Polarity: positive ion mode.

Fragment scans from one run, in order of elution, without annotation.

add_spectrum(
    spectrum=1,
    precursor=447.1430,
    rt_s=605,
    msms={93.0726: 46, 105.0731: 62, 131.0878: 35, 133.1041: 42, 141.9789: 42, 143.0891: 49, 145.1048: 52, 169.9772: 45, 171.1216: 43, 183.1205: 51, 206.9959: 51, 220.9890: 51, 224.9636: 34, 250.9472: 52, 251.9506: 70, 252.9606: 139, 266.9765: 33, 291.9725: 126, 292.9805: 442, 293.9820: 197, 294.9762: 70, 305.9879: 344, 306.9917: 44, 314.0371: 36, 320.0049: 128, 334.0211: 232, 335.0233: 43, 348.0349: 151, 349.0381: 51, 364.1042: 168, 390.0834: 1000, 391.0867: 174, 392.0797: 94, 406.1142: 351, 407.1153: 72, 413.1530: 96}
)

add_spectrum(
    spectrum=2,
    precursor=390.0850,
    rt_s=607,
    msms={98.0092: 150, 103.0537: 43, 120.0844: 183, 121.0333: 76, 121.0858: 66, 140.9716: 37, 141.9812: 293, 149.0274: 1000, 150.0306: 47, 165.9819: 46, 168.9679: 102, 169.0899: 31, 169.9782: 186, 192.9915: 38, 220.9883: 329, 221.9867: 52, 223.0007: 75, 223.9583: 54, 224.9690: 112, 232.0028: 83, 250.9487: 88, 251.9522: 184, 252.9584: 162, 253.9636: 41, 260.0045: 52, 266.9812: 107, 291.9689: 82, 292.9796: 495, 293.9803: 145, 294.9760: 54, 305.9869: 343, 306.9928: 130, 320.0072: 63, 334.0177: 91, 348.0383: 68, 350.0868: 87}
)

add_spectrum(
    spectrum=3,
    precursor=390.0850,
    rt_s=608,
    msms={98.0087: 265, 120.0829: 193, 121.0323: 84, 141.9821: 1000, 149.0263: 808, 165.9803: 244, 169.9757: 128, 180.9939: 62, 182.9861: 65, 183.9924: 201, 192.9926: 94, 220.9892: 321, 223.0085: 85, 223.9569: 62, 224.9672: 363, 232.0021: 68, 235.0054: 111, 248.9639: 206, 249.9698: 71, 251.9530: 158, 252.9603: 206, 264.9843: 110, 266.9767: 513, 277.9924: 131, 288.9846: 59, 292.9810: 405, 294.9862: 57, 305.9881: 312, 306.9944: 335, 307.9957: 126, 320.0042: 189, 321.0137: 60, 334.0182: 88, 350.0877: 538, 374.0884: 233, 390.0851: 127}
)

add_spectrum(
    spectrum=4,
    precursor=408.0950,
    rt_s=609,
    msms={88.9547: 62, 98.0092: 42, 140.9716: 37, 141.9807: 78, 168.9689: 71, 169.9771: 157, 178.9781: 54, 206.9971: 73, 220.9892: 176, 222.9487: 66, 223.1312: 35, 223.9575: 39, 224.9627: 45, 232.0041: 59, 250.9465: 105, 251.9534: 177, 252.9598: 327, 253.9616: 39, 254.9588: 36, 262.9708: 35, 264.9825: 38, 291.9728: 227, 292.9799: 1000, 293.9844: 301, 294.9767: 128, 305.9888: 637, 306.9920: 80, 307.9874: 75, 320.0050: 172, 334.0194: 326, 335.0200: 45, 336.0172: 48, 348.0363: 214, 390.0832: 670, 391.0860: 139, 392.0804: 94}
)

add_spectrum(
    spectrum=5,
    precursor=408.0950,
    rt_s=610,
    msms={88.9541: 75, 98.0104: 44, 139.9654: 49, 141.9796: 102, 168.9679: 77, 169.9765: 167, 178.9759: 55, 206.9981: 60, 220.9882: 252, 222.9536: 62, 223.1308: 83, 223.9576: 49, 224.9688: 89, 225.9726: 46, 232.0062: 49, 250.9443: 164, 251.9529: 168, 252.9597: 333, 253.9506: 48, 254.9614: 56, 262.9716: 45, 291.9724: 188, 292.9807: 1000, 293.9841: 316, 294.9807: 112, 305.9874: 840, 306.9966: 73, 307.9855: 56, 320.0041: 109, 334.0205: 401, 335.0225: 51, 348.0339: 219, 349.0333: 47, 390.0830: 745, 391.0880: 132, 392.0808: 87}
)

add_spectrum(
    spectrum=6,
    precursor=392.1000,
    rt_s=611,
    msms={82.9982: 34, 98.0079: 167, 122.0089: 35, 141.9815: 635, 142.9829: 44, 143.9753: 27, 165.9815: 140, 180.9953: 40, 182.9841: 54, 183.9928: 215, 192.9936: 67, 204.9942: 36, 216.9938: 37, 223.0045: 112, 224.9660: 240, 235.0052: 149, 248.9665: 183, 264.9846: 70, 266.9770: 413, 267.9788: 68, 268.9718: 26, 277.9857: 30, 288.9857: 36, 291.0042: 42, 291.9865: 35, 292.0861: 29, 304.0119: 26, 306.9959: 201, 308.9899: 37, 320.0050: 70, 321.0104: 33, 350.0879: 414, 351.0890: 35, 374.0873: 130, 375.0931: 26, 392.0979: 1000}
)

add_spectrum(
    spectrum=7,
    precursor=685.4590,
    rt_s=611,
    msms={72.0831: 35, 86.0996: 598, 87.1004: 98, 132.1055: 36, 141.1058: 28, 154.1638: 62, 156.1030: 42, 169.0978: 25, 183.1163: 149, 185.1658: 111, 187.1146: 27, 199.1840: 1000, 200.1904: 116, 201.1289: 479, 202.1310: 47, 213.1656: 82, 215.1074: 70, 227.1808: 492, 228.1895: 51, 229.1217: 178, 245.1882: 76, 246.0444: 20, 253.2362: 57, 267.2460: 107, 295.2436: 63, 296.2055: 58, 297.2116: 23, 325.1806: 25, 328.1927: 203, 329.1951: 44, 342.2052: 110, 395.2753: 21, 441.2803: 63, 442.9388: 21, 554.3469: 23}
)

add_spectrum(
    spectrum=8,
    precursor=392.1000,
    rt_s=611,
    msms={98.0095: 140, 140.9741: 33, 141.9812: 611, 143.9774: 34, 165.9820: 133, 180.9940: 40, 181.9787: 29, 182.9868: 56, 183.9910: 164, 192.9910: 67, 216.9943: 40, 219.0085: 31, 223.0038: 74, 224.9643: 240, 225.9661: 29, 226.9608: 31, 235.0029: 102, 248.9648: 187, 264.9868: 63, 266.9785: 381, 267.9837: 68, 268.9729: 44, 277.9918: 59, 288.9832: 39, 291.0008: 44, 291.9743: 32, 306.9975: 200, 308.0038: 38, 320.0061: 67, 350.0880: 307, 351.0930: 53, 352.0828: 39, 374.0889: 162, 375.0879: 27, 376.0831: 33, 392.0978: 1000}
)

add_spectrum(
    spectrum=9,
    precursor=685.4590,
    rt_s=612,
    msms={86.1000: 706, 87.1027: 23, 154.1636: 43, 155.1208: 39, 183.1150: 72, 185.1665: 160, 187.1095: 27, 199.1845: 1000, 200.1898: 74, 201.1285: 623, 202.1308: 37, 210.1580: 24, 211.1133: 20, 213.1581: 85, 215.1087: 79, 227.1807: 530, 228.1844: 58, 229.1242: 197, 230.1262: 31, 245.1964: 88, 267.2490: 95, 281.2268: 45, 295.2432: 54, 296.2002: 27, 297.1824: 26, 325.1780: 29, 326.2485: 35, 328.1943: 212, 329.1985: 41, 342.2054: 115, 395.2829: 33, 396.2496: 35, 441.2707: 58, 509.3361: 20}
)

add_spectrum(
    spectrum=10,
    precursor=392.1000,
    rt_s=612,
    msms={98.0099: 148, 122.0092: 29, 141.9816: 640, 142.9838: 43, 143.9789: 77, 149.0298: 35, 165.9828: 171, 167.9774: 32, 180.9976: 29, 182.9858: 54, 183.9929: 187, 184.9921: 23, 219.0137: 52, 223.0043: 49, 224.9661: 206, 235.0069: 118, 237.9650: 26, 248.9652: 122, 249.9687: 29, 264.9846: 78, 266.9766: 417, 267.9831: 45, 268.9670: 25, 274.0188: 27, 288.9863: 36, 291.0078: 26, 292.0087: 31, 306.9998: 248, 313.0002: 23, 319.9950: 64, 320.0118: 24, 350.0891: 210, 351.0913: 95, 352.0814: 45, 374.0890: 182, 392.0964: 1000}
)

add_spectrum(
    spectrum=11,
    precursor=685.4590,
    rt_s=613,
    msms={72.0852: 26, 86.0993: 596, 132.1068: 26, 154.1623: 53, 155.1247: 44, 175.1235: 21, 183.1161: 80, 185.1682: 144, 187.1140: 39, 199.1846: 1000, 200.1873: 86, 201.1290: 532, 202.1346: 33, 209.8787: 26, 213.1682: 91, 215.1064: 83, 227.1803: 543, 228.1789: 111, 229.1256: 192, 245.1967: 77, 253.2339: 82, 255.1776: 25, 267.2477: 75, 268.2563: 51, 281.2372: 22, 295.2474: 61, 296.1996: 45, 310.1770: 24, 328.1922: 162, 329.1938: 34, 342.2069: 50, 395.2692: 61}
)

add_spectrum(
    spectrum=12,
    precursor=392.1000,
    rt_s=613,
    msms={98.0096: 158, 98.9893: 43, 141.9810: 727, 142.9826: 54, 143.9776: 49, 165.9848: 262, 166.9793: 41, 167.9583: 52, 180.9935: 92, 182.9833: 40, 183.9924: 255, 192.9898: 46, 208.9912: 42, 220.0042: 40, 222.9998: 108, 224.9648: 306, 225.9671: 46, 226.9676: 55, 235.0054: 198, 248.9680: 212, 250.9581: 73, 264.9874: 77, 266.9781: 406, 267.9807: 41, 274.0117: 50, 277.9949: 81, 291.0009: 65, 292.0074: 53, 301.9928: 45, 306.9979: 164, 320.0036: 142, 350.0840: 339, 351.0881: 116, 352.0852: 51, 374.0861: 173, 392.1002: 1000}
)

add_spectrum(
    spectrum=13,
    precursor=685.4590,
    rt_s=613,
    msms={72.0864: 27, 86.0990: 541, 154.1633: 43, 169.0996: 46, 183.1193: 131, 185.1684: 157, 187.1110: 46, 199.1849: 1000, 200.1920: 42, 201.1275: 372, 202.1296: 26, 213.1593: 33, 215.1069: 70, 227.1792: 537, 228.1859: 57, 229.1243: 135, 245.1929: 106, 253.2296: 37, 267.2482: 131, 295.2403: 61, 296.1992: 44, 297.1912: 24, 298.1866: 22, 328.1931: 186, 329.2028: 33, 342.2043: 53, 395.2731: 40, 396.2631: 37, 441.2803: 49}
)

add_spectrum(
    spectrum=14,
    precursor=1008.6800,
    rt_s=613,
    msms={84.0487: 112, 86.0995: 615, 130.0544: 125, 169.1024: 104, 170.1181: 141, 185.1693: 509, 199.1861: 457, 201.1293: 604, 213.1656: 538, 227.1811: 386, 229.1222: 356, 245.1932: 207, 281.2290: 133, 283.1710: 152, 283.2082: 106, 296.2028: 134, 310.2446: 100, 324.2240: 462, 328.1920: 1000, 329.1974: 111, 338.2383: 694, 342.2092: 312, 342.2325: 402, 356.2511: 466, 360.2209: 108, 391.2993: 100, 395.2724: 120, 409.3115: 118, 427.2597: 245, 437.3024: 417, 441.2760: 349, 455.3180: 517, 456.3160: 158, 469.3293: 101, 568.3994: 226, 671.4427: 110}
)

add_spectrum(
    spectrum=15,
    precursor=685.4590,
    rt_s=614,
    msms={72.0831: 58, 86.0995: 969, 87.1031: 46, 154.1626: 154, 183.1192: 87, 185.1692: 182, 187.1122: 53, 199.1855: 1000, 200.1872: 145, 201.1273: 750, 202.1297: 38, 213.1636: 137, 214.1743: 37, 215.1082: 136, 227.1805: 641, 228.1838: 55, 229.1251: 251, 230.1247: 37, 245.1918: 65, 253.2285: 61, 267.2499: 58, 282.1849: 73, 295.2450: 53, 296.2035: 68, 297.1965: 40, 326.2523: 38, 328.1928: 223, 329.2000: 51, 342.2070: 116, 343.2064: 40, 350.2305: 36, 360.2173: 45, 377.0613: 38, 395.2793: 42, 396.2482: 37, 413.2836: 50}
)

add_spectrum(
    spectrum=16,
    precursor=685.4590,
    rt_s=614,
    msms={72.0822: 75, 86.0996: 774, 87.1016: 98, 132.1102: 26, 154.1628: 24, 166.0879: 27, 183.1145: 82, 185.1685: 140, 187.1128: 34, 199.1860: 1000, 200.1867: 63, 201.1282: 681, 202.1248: 32, 202.1460: 24, 213.1645: 101, 215.1027: 138, 227.1808: 564, 228.1833: 88, 229.1228: 208, 245.1879: 66, 253.2257: 47, 267.2520: 61, 282.1892: 46, 295.2441: 54, 296.1972: 47, 297.2015: 36, 326.2526: 25, 328.1935: 164, 342.2046: 158, 395.2752: 59, 396.2612: 38, 413.2811: 32, 441.2861: 48, 442.2678: 30, 668.6121: 23, 681.3918: 23}
)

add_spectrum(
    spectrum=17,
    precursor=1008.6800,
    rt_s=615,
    msms={86.0990: 619, 185.1698: 521, 199.1871: 364, 201.1278: 738, 209.1948: 150, 213.1643: 944, 226.2189: 137, 227.1807: 307, 229.1226: 409, 245.1898: 295, 255.1756: 158, 269.1898: 143, 281.2292: 135, 282.1855: 173, 283.2042: 127, 285.1497: 143, 296.2067: 241, 297.1930: 142, 324.2198: 382, 328.1920: 1000, 338.2391: 523, 342.2158: 453, 342.2425: 185, 356.2503: 802, 360.2205: 184, 381.2593: 209, 395.2703: 184, 396.2676: 154, 427.2624: 367, 437.3064: 449, 441.2801: 344, 455.3156: 797, 456.3244: 126, 469.3333: 186, 568.4034: 225, 671.4403: 176}
)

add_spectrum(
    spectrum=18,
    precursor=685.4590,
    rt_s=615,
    msms={72.0828: 47, 86.0994: 647, 154.1634: 50, 155.1227: 25, 183.1173: 109, 185.1701: 93, 199.1854: 1000, 200.1880: 102, 201.1258: 535, 202.1351: 43, 213.1648: 103, 215.1060: 46, 216.1049: 26, 227.1799: 474, 228.1838: 40, 229.1230: 151, 232.1124: 20, 245.1886: 44, 246.1978: 21, 253.2305: 53, 267.2516: 96, 281.2379: 20, 283.1736: 28, 295.2373: 23, 296.2115: 28, 297.1835: 49, 328.1920: 183, 342.2059: 69, 395.2744: 49, 396.2655: 26, 413.2687: 23, 441.2784: 36}
)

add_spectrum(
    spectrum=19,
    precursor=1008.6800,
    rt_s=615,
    msms={84.0476: 122, 86.0995: 502, 183.1164: 151, 185.1689: 577, 199.1842: 261, 201.1268: 757, 209.1936: 117, 213.1651: 645, 227.1822: 269, 229.1233: 413, 245.1930: 300, 253.2310: 136, 269.1914: 142, 283.1697: 168, 283.2079: 126, 296.2054: 105, 297.1851: 135, 320.2261: 106, 324.2207: 325, 328.1928: 1000, 329.1937: 117, 338.2372: 791, 342.2044: 233, 342.2319: 429, 356.2474: 669, 381.2547: 119, 395.2667: 120, 409.3065: 135, 427.2616: 309, 437.3066: 369, 441.2782: 349, 455.3155: 682, 456.3189: 151, 550.3972: 126, 568.4011: 237, 671.4412: 134}
)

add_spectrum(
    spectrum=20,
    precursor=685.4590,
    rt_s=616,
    msms={72.0838: 33, 86.0998: 676, 87.1053: 30, 121.0181: 31, 132.0982: 32, 141.1040: 30, 154.1626: 121, 169.0997: 37, 183.1171: 64, 185.1673: 175, 199.1846: 1000, 200.1889: 100, 201.1273: 646, 202.1327: 42, 213.1634: 78, 215.1090: 64, 227.1805: 599, 228.1852: 72, 229.1239: 197, 230.1277: 27, 245.1899: 54, 253.2369: 47, 267.2470: 81, 281.2223: 41, 282.1865: 47, 283.1721: 45, 295.2379: 61, 296.2053: 114, 325.1728: 43, 328.1915: 222, 329.1949: 46, 342.2031: 75, 360.2139: 38, 395.2676: 44, 413.3530: 31, 455.2960: 28}
)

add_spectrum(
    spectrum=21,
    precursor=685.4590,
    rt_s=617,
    msms={86.0997: 547, 87.1018: 39, 121.0174: 34, 154.1644: 58, 169.0993: 38, 183.1163: 94, 184.0959: 28, 185.1702: 191, 187.1109: 44, 199.1855: 1000, 200.1872: 99, 201.1287: 429, 202.1313: 85, 213.1660: 35, 215.1055: 68, 227.1804: 445, 228.1867: 68, 229.1240: 197, 230.1309: 36, 245.1875: 82, 246.1874: 34, 253.2310: 44, 255.1772: 28, 267.2521: 76, 281.2264: 46, 295.2393: 60, 296.2066: 26, 328.1933: 189, 329.2002: 47, 338.1722: 52, 342.2084: 143, 343.2041: 28, 395.2731: 34, 396.2665: 27, 413.2756: 29, 503.2365: 26}
)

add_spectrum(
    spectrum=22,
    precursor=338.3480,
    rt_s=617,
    msms={55.0560: 146, 67.0574: 299, 69.0733: 610, 77.0438: 133, 79.0579: 756, 81.0735: 688, 83.0533: 185, 83.0890: 862, 85.1050: 99, 86.0652: 193, 88.0775: 261, 91.0584: 305, 93.0734: 677, 94.0769: 106, 95.0878: 1000, 97.0673: 305, 97.1039: 722, 100.0790: 357, 102.0946: 107, 105.0725: 133, 107.0885: 554, 108.0919: 105, 109.1052: 371, 111.0831: 286, 114.0945: 141, 121.1044: 337, 123.1209: 99, 125.0961: 92, 128.1124: 113, 135.1203: 147, 149.1383: 144, 156.1774: 115, 255.2935: 135, 256.2670: 835, 257.2694: 126, 296.3323: 116}
)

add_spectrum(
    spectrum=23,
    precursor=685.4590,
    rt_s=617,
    msms={86.0990: 667, 112.9907: 37, 119.0021: 24, 121.0188: 60, 154.1642: 67, 155.1189: 67, 159.0842: 24, 169.0993: 103, 183.1140: 53, 185.1712: 164, 187.1156: 27, 199.1849: 1000, 200.1842: 128, 201.1273: 444, 202.1298: 110, 209.1389: 24, 213.1643: 66, 215.1096: 43, 227.1818: 424, 228.1833: 55, 229.1264: 163, 245.1934: 80, 246.1930: 62, 247.0607: 31, 253.2303: 55, 255.1852: 26, 263.9390: 28, 267.2449: 152, 268.2470: 32, 281.2296: 58, 283.1625: 25, 296.1987: 35, 328.1929: 230, 342.2031: 92, 441.2772: 117, 589.3392: 29}
)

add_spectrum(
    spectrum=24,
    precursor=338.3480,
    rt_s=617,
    msms={57.0743: 103, 67.0579: 165, 69.0724: 951, 71.0894: 173, 72.0816: 146, 77.0399: 328, 79.0572: 588, 81.0725: 688, 83.0543: 132, 83.0888: 1000, 85.1044: 177, 86.0630: 194, 86.1005: 175, 88.0787: 334, 90.0572: 105, 91.0579: 492, 93.0729: 955, 95.0890: 792, 97.0676: 583, 97.1035: 974, 98.1070: 103, 100.0795: 521, 100.1177: 127, 107.0881: 685, 109.1070: 352, 111.0844: 234, 111.1193: 102, 121.1038: 366, 123.1175: 124, 125.1018: 206, 135.1213: 379, 149.1378: 107, 163.1501: 104, 256.2678: 686, 297.3347: 131, 320.3385: 142}
)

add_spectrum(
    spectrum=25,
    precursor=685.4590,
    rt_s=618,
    msms={86.0985: 647, 121.0141: 61, 137.0063: 47, 142.1103: 27, 154.1624: 29, 155.1215: 29, 156.1062: 52, 169.1054: 40, 183.1172: 130, 185.1678: 143, 199.1848: 1000, 200.1866: 146, 201.1286: 532, 201.1871: 34, 202.1295: 58, 209.1620: 27, 213.1622: 99, 215.1085: 114, 227.1801: 636, 228.1832: 103, 229.1227: 310, 229.1912: 27, 245.1965: 96, 253.2385: 27, 267.2466: 115, 281.2257: 79, 296.2092: 53, 314.2039: 87, 328.1866: 235, 342.1950: 30, 342.2139: 85, 360.2235: 35, 370.2012: 33, 376.0735: 27, 395.2622: 49, 441.2816: 40}
)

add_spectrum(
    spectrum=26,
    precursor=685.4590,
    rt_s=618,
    msms={72.0832: 50, 86.0984: 615, 87.1016: 51, 90.0542: 29, 105.0723: 32, 118.9989: 40, 121.0184: 41, 154.1604: 64, 155.1215: 91, 169.1013: 28, 183.1182: 79, 185.1697: 161, 187.1111: 94, 199.1861: 1000, 200.1859: 119, 201.1265: 487, 202.1322: 81, 207.0888: 29, 213.1634: 164, 214.1724: 24, 215.1032: 58, 227.1829: 513, 228.1889: 46, 229.1227: 156, 245.1933: 112, 253.2396: 38, 267.2504: 107, 282.1782: 34, 293.1918: 25, 296.2046: 49, 297.2070: 33, 325.1880: 63, 328.1940: 216, 342.2107: 51, 395.2681: 82, 441.2849: 35}
)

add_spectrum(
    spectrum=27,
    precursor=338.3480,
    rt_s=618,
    msms={67.0573: 123, 69.0737: 373, 72.0844: 92, 77.0407: 118, 79.0579: 430, 81.0721: 646, 83.0523: 106, 83.0881: 812, 84.0913: 66, 85.1055: 133, 86.0639: 143, 88.0800: 173, 90.0587: 91, 91.0584: 188, 93.0729: 667, 94.0773: 88, 95.0882: 1000, 96.0865: 82, 97.0687: 422, 97.1044: 742, 100.0802: 224, 102.0929: 69, 105.0746: 73, 107.0891: 436, 109.1046: 437, 111.0795: 158, 114.0942: 82, 121.1064: 235, 125.0987: 105, 128.1202: 65, 135.1086: 64, 135.1201: 369, 149.1333: 125, 256.2700: 870, 257.2712: 103, 296.3438: 79}
)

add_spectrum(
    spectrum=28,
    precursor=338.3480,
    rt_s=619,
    msms={67.0567: 359, 69.0736: 695, 71.0882: 132, 72.0856: 140, 77.0429: 292, 78.0377: 159, 79.0557: 941, 81.0720: 955, 82.0712: 163, 83.0891: 772, 85.1032: 108, 86.0630: 383, 88.0803: 189, 91.0566: 402, 93.0736: 657, 95.0883: 1000, 97.0672: 431, 97.1029: 470, 98.1124: 123, 100.0781: 174, 101.0811: 137, 105.0736: 104, 107.0889: 837, 109.1037: 709, 111.0831: 313, 111.1209: 111, 114.0940: 281, 114.1293: 119, 121.1051: 433, 124.1139: 100, 125.1010: 287, 135.1225: 542, 139.1131: 173, 142.1589: 112, 256.2693: 878, 296.3402: 122}
)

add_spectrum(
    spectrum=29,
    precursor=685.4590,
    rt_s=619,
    msms={72.0835: 85, 86.0999: 886, 154.1643: 66, 155.1207: 30, 155.1706: 21, 166.0887: 37, 183.1186: 134, 185.1662: 111, 187.1113: 46, 199.1852: 1000, 200.1914: 68, 201.1281: 588, 201.1849: 20, 202.1326: 62, 213.1584: 24, 215.1077: 90, 222.8458: 24, 227.1824: 509, 228.1869: 106, 229.1229: 268, 245.1923: 55, 253.2290: 30, 267.2488: 84, 295.2403: 40, 296.1998: 100, 297.1876: 43, 308.2260: 45, 328.1919: 198, 329.1898: 24, 329.2090: 32, 342.2109: 164, 343.2083: 23, 395.2708: 30, 396.2634: 58, 397.2741: 20, 441.2676: 55}
)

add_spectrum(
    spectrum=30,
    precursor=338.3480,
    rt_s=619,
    msms={55.0555: 83, 69.0712: 576, 71.0869: 476, 79.0550: 436, 81.0730: 668, 83.0884: 680, 84.0850: 87, 85.0638: 82, 86.0649: 162, 88.0751: 95, 90.0576: 140, 91.0577: 371, 93.0722: 601, 95.0886: 786, 96.0857: 137, 97.0660: 411, 97.1037: 1000, 100.0790: 370, 102.0939: 113, 107.0905: 499, 108.0922: 102, 109.1061: 277, 111.0836: 255, 111.1201: 170, 114.0928: 390, 114.1252: 133, 121.1032: 362, 125.0971: 100, 128.1130: 88, 135.1215: 223, 136.1227: 101, 163.1508: 107, 256.2679: 919, 257.2742: 143, 296.3343: 107, 321.3280: 87}
)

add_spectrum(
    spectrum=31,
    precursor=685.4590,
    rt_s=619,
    msms={72.0840: 56, 86.0987: 594, 87.1023: 34, 141.1110: 22, 154.1610: 47, 183.1200: 108, 185.1686: 154, 186.1742: 43, 187.1127: 59, 199.1845: 1000, 200.1927: 64, 201.1281: 626, 202.1317: 45, 212.0955: 21, 213.1685: 42, 215.1056: 88, 227.1799: 496, 228.1833: 101, 229.1232: 129, 245.1921: 87, 253.2328: 71, 267.2465: 84, 269.1904: 26, 282.1878: 60, 295.2419: 37, 296.1987: 96, 297.1822: 50, 325.1793: 24, 328.1939: 172, 329.1949: 52, 342.2035: 86, 385.7313: 33, 396.2638: 48, 411.3396: 22, 413.2822: 37, 441.2733: 26}
)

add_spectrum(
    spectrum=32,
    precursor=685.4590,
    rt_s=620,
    msms={86.0994: 706, 87.1038: 41, 141.1015: 28, 154.1624: 87, 155.1229: 36, 183.1162: 69, 185.1676: 219, 186.1655: 24, 187.1118: 80, 199.1850: 1000, 200.1903: 87, 201.1279: 599, 202.1291: 44, 212.1025: 22, 213.1658: 77, 215.1040: 28, 227.1794: 533, 228.1830: 42, 229.1227: 160, 245.1931: 57, 246.1887: 22, 253.2319: 32, 267.2507: 125, 295.2466: 29, 296.2036: 69, 297.1884: 35, 308.2407: 38, 314.2164: 40, 328.1906: 265, 329.1932: 34, 339.0596: 24, 342.2073: 81, 390.0730: 22, 413.2815: 38, 441.2791: 63, 455.2928: 22}
)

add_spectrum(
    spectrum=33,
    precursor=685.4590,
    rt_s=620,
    msms={72.0836: 41, 86.0997: 802, 87.1037: 30, 154.1627: 153, 155.1238: 24, 169.1018: 42, 183.1185: 200, 184.1225: 42, 185.1705: 186, 186.1737: 31, 187.1101: 26, 199.1854: 1000, 200.1890: 181, 201.1273: 521, 202.1290: 32, 213.1641: 138, 215.1085: 135, 227.1794: 594, 228.1810: 66, 229.1230: 169, 245.1902: 69, 253.2362: 41, 265.1558: 24, 267.2453: 128, 282.1810: 37, 295.2441: 40, 296.2077: 63, 297.2053: 23, 298.1872: 25, 314.2171: 38, 326.2589: 30, 328.1958: 149, 329.2007: 25, 342.2051: 108, 395.2715: 52, 396.2544: 29}
)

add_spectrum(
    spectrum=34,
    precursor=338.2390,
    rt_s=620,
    msms={67.0589: 114, 69.0729: 279, 71.0880: 131, 77.0419: 275, 79.0541: 121, 81.0749: 162, 83.0907: 293, 86.0643: 154, 86.0988: 158, 88.0793: 146, 91.0544: 122, 91.0601: 64, 91.0676: 68, 93.0750: 92, 95.0891: 394, 97.0691: 283, 97.1063: 156, 100.0822: 119, 102.0955: 111, 105.0731: 66, 107.0860: 404, 108.0927: 72, 111.0826: 68, 114.0945: 178, 114.1246: 82, 116.1094: 70, 119.0895: 90, 121.1014: 92, 123.1028: 66, 125.1014: 92, 139.1480: 88, 159.1123: 78, 166.0837: 68, 256.2692: 1000, 257.2777: 103, 296.3325: 104}
)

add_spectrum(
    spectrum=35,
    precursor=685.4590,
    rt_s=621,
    msms={72.0855: 43, 86.0997: 696, 87.0989: 27, 154.1606: 42, 155.1224: 48, 183.1171: 65, 185.1700: 136, 187.1217: 24, 199.1856: 1000, 200.1889: 57, 201.1279: 403, 213.1627: 150, 215.1077: 86, 227.1815: 407, 228.1846: 88, 229.1222: 77, 245.1911: 67, 253.2308: 51, 267.2441: 144, 283.1703: 25, 295.2421: 68, 296.2035: 88, 297.1905: 43, 314.2195: 21, 328.1929: 165, 329.2005: 20, 342.2132: 43, 395.2679: 53, 396.2721: 28, 413.2933: 27, 441.2730: 66}
)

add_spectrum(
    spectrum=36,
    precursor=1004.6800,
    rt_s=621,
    msms={84.0468: 351, 86.0996: 813, 183.1134: 225, 185.1694: 508, 197.1248: 198, 199.1834: 266, 209.1945: 486, 213.1650: 281, 227.1669: 342, 227.1813: 464, 256.1745: 184, 282.1882: 207, 283.2099: 417, 292.2301: 210, 296.2013: 473, 320.2292: 490, 324.1988: 293, 328.1919: 205, 338.2388: 1000, 342.2108: 366, 356.2455: 214, 395.2719: 643, 396.2656: 267, 405.3132: 623, 409.2986: 218, 423.3321: 367, 433.3128: 587, 441.2747: 314, 451.3238: 700, 469.3357: 227, 546.4019: 670, 554.3531: 314, 564.4017: 413, 621.4451: 210, 667.4493: 551, 760.4927: 189}
)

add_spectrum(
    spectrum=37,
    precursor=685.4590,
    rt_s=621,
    msms={72.0827: 35, 86.1000: 666, 87.1010: 34, 132.1056: 40, 154.1630: 72, 155.1212: 39, 183.1175: 64, 185.1695: 121, 186.1693: 27, 187.1162: 33, 199.1846: 1000, 200.1882: 86, 201.1269: 546, 202.1342: 35, 213.1669: 87, 215.1086: 69, 227.1808: 457, 228.1794: 46, 229.1264: 145, 245.1926: 60, 253.2322: 41, 267.2483: 41, 282.1795: 32, 295.2445: 76, 296.2027: 45, 297.1894: 46, 327.2391: 43, 328.1925: 158, 342.2073: 36, 342.2190: 30, 343.2115: 33, 367.2755: 58, 395.2692: 49, 396.2501: 31, 441.2785: 33, 509.3494: 31}
)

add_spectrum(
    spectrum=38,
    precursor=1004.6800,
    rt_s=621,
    msms={84.0459: 370, 86.0993: 836, 130.0530: 334, 154.1676: 196, 170.1204: 171, 185.1682: 434, 191.1778: 187, 199.1854: 397, 201.1256: 246, 209.1985: 308, 213.1644: 354, 227.1789: 417, 245.1898: 191, 253.2347: 158, 269.1930: 245, 282.1898: 312, 292.2365: 242, 296.1987: 427, 320.2255: 1000, 325.1775: 271, 338.2402: 952, 339.2328: 285, 370.1924: 153, 395.2704: 824, 396.2710: 196, 405.3193: 666, 409.2837: 380, 423.3325: 319, 433.3099: 965, 434.3120: 479, 451.3271: 897, 546.3865: 213, 554.3575: 284, 555.3632: 191, 564.4055: 177, 667.4513: 255}
)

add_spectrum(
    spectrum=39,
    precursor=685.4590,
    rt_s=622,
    msms={72.0843: 67, 86.0999: 644, 87.1038: 56, 141.1061: 37, 142.0911: 31, 150.0892: 22, 154.1632: 72, 183.1166: 185, 185.1676: 144, 187.1119: 37, 199.1852: 1000, 200.1862: 141, 201.1287: 626, 202.1256: 37, 213.1617: 93, 214.1644: 36, 215.1087: 148, 227.1799: 719, 227.2117: 26, 228.1842: 60, 229.1183: 153, 245.1882: 29, 253.2310: 81, 267.2455: 91, 295.2419: 103, 296.2030: 35, 314.2079: 29, 328.1937: 258, 342.2127: 59, 343.2128: 26, 360.2058: 68, 395.2687: 34, 396.2437: 27, 423.2669: 43, 441.2817: 21}
)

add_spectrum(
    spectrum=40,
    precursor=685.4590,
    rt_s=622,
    msms={72.0821: 45, 86.0995: 614, 138.0940: 36, 154.1613: 97, 156.1043: 25, 183.1187: 134, 185.1684: 133, 199.1850: 1000, 199.7889: 45, 200.1808: 82, 201.1279: 538, 202.1324: 42, 213.1653: 44, 215.1071: 122, 227.1793: 626, 228.1814: 88, 229.1216: 177, 230.1282: 27, 245.1918: 69, 253.2275: 25, 255.1785: 32, 267.2477: 78, 281.2273: 23, 282.1801: 26, 295.2421: 71, 296.2068: 48, 297.2120: 23, 325.1965: 27, 328.1664: 27, 328.1958: 183, 342.2076: 80, 395.2710: 60, 396.2484: 38, 396.2744: 25, 442.2733: 48, 455.2936: 23}
)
